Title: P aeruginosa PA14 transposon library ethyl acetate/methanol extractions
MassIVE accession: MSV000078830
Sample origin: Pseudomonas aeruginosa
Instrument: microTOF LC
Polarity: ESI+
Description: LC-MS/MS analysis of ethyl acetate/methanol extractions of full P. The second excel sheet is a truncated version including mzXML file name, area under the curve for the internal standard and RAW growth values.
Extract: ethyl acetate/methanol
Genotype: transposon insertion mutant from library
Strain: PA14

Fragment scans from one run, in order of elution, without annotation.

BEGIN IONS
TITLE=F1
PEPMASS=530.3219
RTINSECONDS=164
70.068 2
98.060 2
120.082 5
127.088 12
128.085 2
155.085 18
156.083 2
165.058 2
183.146 2
184.141 2
211.144 2
213.109 2
217.135 17
218.137 3
229.158 100
230.158 5
233.096 3
245.128 3
252.143 3
270.165 2
274.151 5
284.142 5
286.175 15
287.184 3
302.152 12
337.225 8
362.193 2
365.229 2
370.207 2
371.204 2
383.231 22
384.227 4
417.199 2
444.202 2
478.895 2
482.290 2
END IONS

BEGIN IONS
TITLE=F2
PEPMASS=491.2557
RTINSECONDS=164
70.068 9
71.069 4
98.060 9
104.054 23
116.071 14
120.080 16
153.106 5
179.085 5
181.103 20
201.105 43
202.107 4
217.134 100
218.141 16
219.147 5
229.107 21
245.131 65
246.143 5
260.177 5
263.141 37
264.140 5
306.074 6
310.135 5
318.201 5
328.171 9
329.175 7
330.170 6
340.135 5
358.159 6
360.194 6
376.168 61
377.175 9
378.159 4
390.215 4
393.141 6
395.204 5
417.233 6
END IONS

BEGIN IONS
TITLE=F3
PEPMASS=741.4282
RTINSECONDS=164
110.071 6
115.088 6
155.081 13
183.149 27
211.156 7
213.081 8
217.140 16
224.142 7
229.151 6
230.116 100
231.111 7
240.167 9
245.133 19
252.140 28
284.141 13
285.200 6
286.178 7
299.133 7
302.156 15
330.213 5
337.229 34
338.221 11
365.218 37
373.833 7
399.199 17
408.762 6
467.274 7
484.295 31
485.292 19
497.272 17
512.290 86
513.287 18
514.291 5
587.309 5
594.319 11
724.343 7
END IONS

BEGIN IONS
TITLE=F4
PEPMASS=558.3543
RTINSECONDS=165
70.066 2
118.082 2
126.052 2
136.084 2
166.088 3
167.118 2
171.152 4
183.122 2
195.111 12
196.112 3
197.122 2
199.146 4
208.072 2
214.119 2
226.137 2
229.151 4
230.143 2
233.139 2
240.100 2
251.107 2
253.091 2
263.142 74
264.146 20
265.141 2
285.695 2
294.182 2
326.204 5
327.212 3
359.115 2
360.193 100
361.196 11
370.219 2
405.085 2
421.188 3
473.249 2
505.247 2
END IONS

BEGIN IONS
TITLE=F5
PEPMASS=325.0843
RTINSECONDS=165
70.994 14
120.043 9
128.057 7
129.061 5
137.003 7
137.067 6
144.048 15
146.028 25
147.038 11
159.038 6
159.118 7
160.036 6
162.042 9
172.044 100
175.031 10
180.046 18
181.078 7
182.100 8
183.107 6
185.157 11
190.034 57
191.039 6
192.047 8
206.045 6
211.089 6
219.112 7
221.085 5
223.013 6
224.024 9
231.052 7
244.137 6
260.146 5
281.070 8
282.140 8
305.115 9
312.204 6
END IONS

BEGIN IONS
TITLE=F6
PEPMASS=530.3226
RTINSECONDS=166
70.066 4
120.083 14
127.087 20
128.085 2
132.077 1
141.111 2
148.062 2
155.084 27
156.091 2
183.149 2
187.105 2
212.100 2
217.134 7
218.139 5
223.147 2
229.156 100
230.160 10
245.130 8
252.133 2
269.163 3
274.155 2
284.138 2
285.146 4
286.179 15
287.184 3
302.151 4
303.153 2
304.159 2
337.226 7
339.066 2
383.230 19
384.232 6
400.195 2
419.189 2
490.387 2
512.282 1
END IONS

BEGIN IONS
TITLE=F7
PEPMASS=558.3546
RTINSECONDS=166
70.068 3
72.088 2
98.060 2
119.046 1
120.078 2
155.108 2
166.078 2
168.127 2
171.148 4
185.170 2
195.114 5
197.158 2
199.151 3
200.150 2
215.143 2
217.136 2
218.139 1
229.154 2
230.152 2
233.091 2
244.127 2
245.108 1
252.118 1
254.116 2
263.141 62
264.144 13
326.208 3
342.189 2
360.193 100
361.195 18
361.320 1
362.188 2
374.339 2
405.662 1
494.304 2
531.321 1
END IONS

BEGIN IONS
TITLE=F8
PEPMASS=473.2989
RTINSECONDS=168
70.067 15
86.098 7
112.093 5
116.075 5
136.084 5
166.090 8
183.151 8
199.087 5
214.100 8
215.090 10
217.143 33
229.155 100
230.161 7
244.160 5
245.120 7
247.050 15
248.057 5
248.197 6
250.122 6
252.078 6
263.146 7
273.124 6
276.177 6
286.137 6
292.152 8
322.090 6
325.186 7
331.167 6
361.187 7
364.100 7
371.213 8
376.215 3
END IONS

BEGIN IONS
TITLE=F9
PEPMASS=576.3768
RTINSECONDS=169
70.068 8
86.098 7
110.073 24
111.076 7
116.073 8
134.076 7
155.084 8
178.137 9
181.138 8
183.149 46
184.161 12
201.125 8
202.111 7
211.142 58
212.140 8
215.146 8
223.159 64
224.158 26
230.166 8
234.123 15
244.123 7
247.154 7
251.150 100
252.143 7
302.139 7
314.196 7
322.102 7
326.212 30
336.150 8
344.014 7
348.200 12
393.179 8
433.284 9
439.303 9
461.285 10
502.244 9
END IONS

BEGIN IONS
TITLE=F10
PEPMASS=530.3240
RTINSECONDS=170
70.067 4
120.082 6
127.089 17
155.083 22
156.083 2
165.070 1
183.151 3
217.137 7
229.156 100
230.159 7
240.175 1
245.131 3
252.133 2
269.152 1
274.155 3
284.143 4
286.175 7
287.184 1
302.156 4
337.230 1
383.230 5
384.233 2
399.206 1
END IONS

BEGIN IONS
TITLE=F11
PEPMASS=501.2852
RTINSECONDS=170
70.066 23
120.083 10
127.087 7
133.065 7
136.076 13
155.082 39
183.151 43
184.078 9
204.139 16
213.087 35
217.134 20
218.139 6
229.103 19
230.116 100
231.116 16
232.124 7
233.132 21
240.172 16
245.130 23
252.134 10
255.151 8
257.137 6
261.125 26
262.128 6
263.136 7
284.138 6
301.189 8
302.164 6
337.223 39
338.231 12
342.176 8
365.218 10
387.208 12
390.193 8
476.251 6
477.248 7
END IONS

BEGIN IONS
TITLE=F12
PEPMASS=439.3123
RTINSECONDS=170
86.097 16
104.050 7
116.068 6
126.056 7
127.063 6
129.101 5
136.046 5
139.089 5
153.106 5
154.086 5
172.092 5
183.149 49
184.135 6
195.112 12
196.072 6
209.121 6
211.144 20
213.123 20
217.138 11
226.155 12
229.155 100
230.152 7
247.154 5
263.074 6
279.140 7
317.667 6
318.145 6
320.149 6
326.204 72
327.220 14
329.187 5
373.230 5
389.215 6
390.228 5
391.223 5
408.225 5
END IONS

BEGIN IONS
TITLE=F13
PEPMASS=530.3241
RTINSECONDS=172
70.066 3
120.083 3
127.088 14
128.088 1
155.084 25
156.087 3
183.150 2
217.136 3
218.139 1
229.158 100
230.159 10
245.130 3
274.158 3
284.144 7
285.141 2
302.152 4
END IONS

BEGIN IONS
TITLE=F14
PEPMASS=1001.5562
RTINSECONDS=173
120.081 8
155.086 10
183.152 29
211.152 8
217.140 8
230.116 54
231.110 7
233.126 18
240.172 13
245.126 14
252.135 15
253.139 11
261.126 17
337.226 100
338.233 18
349.152 7
365.222 60
366.225 13
387.212 7
391.181 8
403.176 8
440.240 10
462.283 10
476.254 9
484.292 8
500.285 11
505.223 14
512.286 9
577.288 9
594.329 57
595.327 16
632.309 7
741.398 7
754.398 7
772.401 14
773.416 9
END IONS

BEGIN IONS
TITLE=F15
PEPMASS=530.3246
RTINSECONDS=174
70.066 5
120.082 3
127.089 19
128.088 2
155.083 29
156.086 3
183.150 3
217.134 3
229.157 100
230.159 11
231.161 1
245.130 1
256.146 1
274.157 3
284.143 6
285.143 1
302.152 5
376.225 2
END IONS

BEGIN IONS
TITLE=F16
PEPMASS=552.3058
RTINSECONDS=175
144.094 12
147.125 13
156.078 14
173.130 12
195.070 15
211.145 25
212.146 20
214.128 8
217.133 12
229.155 39
230.159 11
239.134 11
251.148 9
253.081 12
263.167 11
264.140 17
269.157 11
287.022 11
294.040 13
296.139 28
319.134 9
329.152 9
337.144 9
342.143 17
347.213 10
350.165 9
351.191 10
365.208 9
367.221 12
375.166 11
433.242 9
438.212 18
439.195 100
440.194 41
452.272 9
532.277 15
END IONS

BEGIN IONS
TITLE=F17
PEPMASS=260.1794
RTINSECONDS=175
110.071 27
120.078 61
146.056 30
158.073 28
159.068 52
161.086 23
172.078 26
173.088 22
175.067 22
175.951 22
176.039 24
184.083 25
186.094 100
187.088 27
189.081 28
189.151 26
190.081 23
198.090 23
199.096 29
211.970 21
226.137 20
242.146 57
243.152 31
258.211 30
END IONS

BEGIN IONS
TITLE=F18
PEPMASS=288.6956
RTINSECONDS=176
83.062 9
101.023 11
110.073 100
111.079 9
116.070 17
146.129 8
155.100 7
156.102 6
159.062 6
161.111 6
167.095 7
172.090 9
178.136 73
179.140 7
188.109 8
189.151 6
191.040 11
202.108 6
205.147 8
206.125 11
220.148 7
223.080 7
223.160 38
224.165 11
229.173 14
234.123 8
245.174 8
251.159 12
253.182 8
270.183 6
279.151 7
286.180 6
END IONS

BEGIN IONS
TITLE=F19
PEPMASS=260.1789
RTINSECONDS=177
92.052 13
143.079 20
146.060 37
158.059 13
159.076 23
160.072 16
162.059 19
172.075 22
175.065 100
176.064 40
185.088 13
186.104 12
188.065 18
189.081 15
216.110 16
240.951 13
242.159 25
258.150 24
END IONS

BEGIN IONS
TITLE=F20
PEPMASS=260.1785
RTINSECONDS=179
85.066 8
100.084 8
146.063 8
147.076 14
158.059 12
159.070 40
160.074 15
162.053 12
169.103 7
172.080 7
174.063 6
175.066 100
176.061 6
186.092 15
187.053 6
187.123 8
188.065 7
188.144 7
198.090 6
202.084 7
204.101 7
210.090 8
228.135 6
241.148 6
258.143 9
END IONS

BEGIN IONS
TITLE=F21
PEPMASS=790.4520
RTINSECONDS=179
118.054 5
120.094 3
155.085 24
156.078 4
217.137 12
227.109 3
229.156 69
230.160 6
231.152 4
233.132 10
240.170 4
252.134 7
261.124 12
271.174 4
276.134 3
286.179 22
287.176 11
302.154 3
337.263 3
338.222 3
365.203 3
383.231 100
384.235 39
385.228 6
390.186 5
408.197 9
409.192 4
413.272 4
505.251 4
530.297 13
531.296 5
562.256 11
586.207 4
627.348 4
628.364 4
725.902 5
END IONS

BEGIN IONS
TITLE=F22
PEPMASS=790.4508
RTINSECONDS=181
70.068 3
92.873 3
120.081 6
136.075 7
155.088 11
183.147 4
217.124 3
229.155 57
230.158 8
233.133 21
240.176 4
245.129 6
261.125 23
270.150 3
272.145 4
286.173 30
287.179 3
337.213 4
363.165 3
365.231 9
366.212 3
383.228 100
384.231 13
385.237 3
390.181 3
400.201 3
408.187 8
505.237 7
530.296 13
531.298 5
562.261 9
563.267 5
627.352 3
628.360 5
634.331 3
673.361 3
END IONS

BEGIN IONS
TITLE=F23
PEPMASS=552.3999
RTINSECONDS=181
70.079 7
86.092 7
153.106 9
177.060 9
183.149 14
207.061 5
208.071 5
211.145 85
217.109 6
229.154 100
230.157 10
235.158 10
242.069 5
243.112 6
245.143 9
259.283 7
261.113 7
264.137 6
273.166 5
296.229 5
308.196 6
322.181 9
322.685 7
324.231 11
329.024 9
342.239 6
343.233 8
349.258 6
371.213 5
403.239 6
421.269 8
432.154 6
437.217 9
465.323 6
480.262 7
534.204 5
END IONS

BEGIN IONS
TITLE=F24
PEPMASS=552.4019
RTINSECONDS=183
70.068 6
86.094 7
116.075 5
165.146 5
183.152 57
184.152 12
211.143 63
212.149 15
229.156 100
230.157 15
231.158 5
243.142 5
255.163 8
263.053 7
265.104 5
266.143 4
274.104 8
283.125 5
288.156 6
294.127 6
306.231 4
319.202 7
321.095 5
322.181 5
326.797 9
333.072 8
342.237 9
390.164 5
392.294 5
407.152 6
413.207 7
429.244 7
439.285 7
459.252 7
461.303 5
476.220 5
END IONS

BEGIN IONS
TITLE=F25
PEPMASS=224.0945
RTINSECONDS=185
125.038 1
128.053 1
142.066 1
147.063 2
152.050 10
153.047 6
168.069 1
170.064 4
171.055 7
178.042 1
179.061 100
180.062 9
181.076 13
182.076 1
195.071 1
196.088 3
197.076 8
198.073 2
207.057 33
208.063 5
218.074 1
218.251 1
END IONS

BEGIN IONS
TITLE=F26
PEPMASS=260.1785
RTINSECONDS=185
131.074 11
144.041 11
146.061 27
147.074 11
158.072 12
159.066 77
160.075 13
162.057 30
172.081 20
173.080 10
175.068 100
176.065 13
177.066 10
184.075 8
186.088 6
188.075 19
189.080 21
198.099 13
200.109 9
214.100 10
258.162 6
END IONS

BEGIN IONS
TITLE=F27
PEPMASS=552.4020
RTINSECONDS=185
70.063 3
84.052 3
86.092 4
87.102 4
124.085 4
126.059 3
168.135 3
171.107 3
183.150 38
184.155 7
193.134 4
209.130 4
211.147 45
212.145 14
223.156 3
229.155 100
230.156 11
231.148 4
239.202 3
245.111 4
266.153 4
271.136 4
295.144 3
300.999 4
301.142 3
306.226 5
314.166 3
324.232 13
325.233 5
327.085 3
337.217 4
373.993 4
409.213 4
439.267 4
440.141 5
492.138 4
END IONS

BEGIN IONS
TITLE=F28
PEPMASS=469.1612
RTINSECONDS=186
84.040 10
102.051 11
103.051 7
116.075 7
152.137 8
154.117 7
199.078 7
199.141 8
211.079 8
220.120 6
235.109 5
239.143 6
241.059 14
242.198 6
246.062 100
247.051 38
248.056 6
253.192 9
265.052 8
289.012 6
290.183 8
303.858 6
321.050 9
337.249 6
346.073 5
346.204 8
353.164 8
394.279 5
409.161 9
421.122 5
END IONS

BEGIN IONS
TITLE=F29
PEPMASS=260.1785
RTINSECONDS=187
86.098 17
115.979 11
119.074 11
130.055 9
147.069 35
152.932 13
158.067 18
159.070 68
160.070 13
162.057 23
172.079 41
173.080 14
174.062 14
175.063 100
176.074 9
183.073 9
186.088 31
188.071 29
189.072 9
198.095 14
200.104 12
201.115 10
208.053 14
212.066 16
242.149 9
243.151 9
252.959 9
258.140 7
END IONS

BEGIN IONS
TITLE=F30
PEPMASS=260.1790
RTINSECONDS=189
91.052 9
104.050 5
119.081 6
120.043 6
144.079 6
146.062 12
147.071 7
148.069 16
158.061 22
159.070 41
160.068 7
161.078 5
172.077 16
175.065 100
176.069 12
186.089 14
188.075 19
189.080 5
198.096 18
199.096 8
202.084 6
229.079 5
242.159 10
258.154 15
END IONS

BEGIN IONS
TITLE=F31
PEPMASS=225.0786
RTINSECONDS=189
96.045 4
120.047 3
130.040 4
142.081 4
152.054 7
153.056 4
154.054 2
170.055 3
171.057 6
178.029 11
179.061 100
180.064 18
181.066 4
197.072 3
198.072 2
207.062 22
207.223 2
208.060 8
212.072 3
217.818 3
END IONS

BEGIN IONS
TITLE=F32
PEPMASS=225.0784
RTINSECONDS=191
96.940 5
128.056 4
130.040 4
131.038 4
150.046 4
152.053 9
153.048 6
154.044 4
171.065 8
178.035 14
178.977 2
179.062 100
180.063 21
181.076 6
182.100 5
184.083 4
197.074 9
207.059 33
208.059 14
209.056 5
END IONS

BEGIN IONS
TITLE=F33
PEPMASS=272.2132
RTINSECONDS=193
127.085 34
145.045 56
156.078 52
159.066 94
160.077 48
161.985 30
172.083 37
174.054 30
179.068 38
184.080 100
185.079 93
186.087 62
212.109 30
228.135 32
256.173 37
270.186 72
END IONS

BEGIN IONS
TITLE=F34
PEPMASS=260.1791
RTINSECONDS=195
118.068 5
130.066 6
133.045 5
145.052 9
146.060 19
147.065 21
148.069 4
149.079 4
156.078 7
157.027 5
158.072 10
159.070 70
160.072 15
162.059 9
172.078 14
173.080 5
175.063 100
176.071 7
184.075 6
186.067 12
188.077 21
189.084 13
198.099 4
200.112 23
201.143 6
204.101 5
242.152 5
258.186 5
END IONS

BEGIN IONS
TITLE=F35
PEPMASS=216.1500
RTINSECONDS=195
84.960 11
118.061 8
145.052 10
146.060 10
159.069 100
160.063 14
173.084 9
187.061 7
200.059 7
END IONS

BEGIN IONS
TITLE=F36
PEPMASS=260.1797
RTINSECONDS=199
86.062 5
90.039 6
115.054 4
119.079 5
121.043 4
130.062 13
131.067 5
146.066 19
147.073 12
148.077 4
158.066 13
158.821 5
159.072 78
160.072 22
161.110 5
162.055 17
163.058 4
170.066 5
171.065 4
172.076 20
175.065 100
175.968 6
176.062 13
184.073 5
186.087 28
187.096 6
188.073 22
189.080 4
198.088 13
198.215 5
199.098 4
201.103 4
214.123 5
215.127 5
246.182 6
258.154 6
END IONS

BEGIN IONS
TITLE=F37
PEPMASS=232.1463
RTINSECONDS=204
130.077 8
146.067 11
147.063 11
148.069 11
158.060 16
159.068 100
160.085 7
161.086 10
162.060 14
164.069 12
172.075 53
174.087 12
175.066 17
186.092 36
201.116 7
202.093 8
230.156 8
END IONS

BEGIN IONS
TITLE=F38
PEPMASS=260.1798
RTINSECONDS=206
104.050 2
109.070 3
116.054 2
120.043 2
130.062 2
131.074 2
133.050 2
145.060 1
146.066 9
147.071 10
148.069 2
154.065 3
158.060 3
158.187 1
159.070 49
160.077 6
162.058 9
163.054 2
164.060 2
172.077 11
174.055 2
175.064 100
176.071 7
177.083 3
185.083 2
186.080 13
188.074 13
189.078 7
190.085 2
199.096 2
200.113 2
201.079 2
203.091 3
214.121 3
241.138 1
258.165 6
END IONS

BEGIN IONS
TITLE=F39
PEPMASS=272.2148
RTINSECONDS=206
159.070 100
160.071 20
162.042 9
168.066 7
172.076 32
173.088 8
175.062 12
176.078 16
180.075 9
184.079 50
185.085 36
186.090 14
191.102 8
192.054 9
197.086 8
214.118 7
217.123 11
228.144 7
237.146 7
269.229 7
270.189 71
END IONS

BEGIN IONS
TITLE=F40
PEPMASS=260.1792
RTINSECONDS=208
93.064 2
116.047 3
119.067 2
131.075 3
132.083 3
133.052 4
144.045 3
145.052 3
146.059 4
147.069 13
148.069 2
158.064 5
159.068 45
160.074 10
161.078 2
162.054 10
164.044 2
170.091 3
172.076 19
175.063 100
176.068 12
177.063 4
178.009 2
183.067 3
184.077 8
186.080 17
187.100 4
188.071 8
189.077 8
190.081 2
198.118 3
201.079 2
228.145 2
232.167 3
242.154 2
258.158 6
END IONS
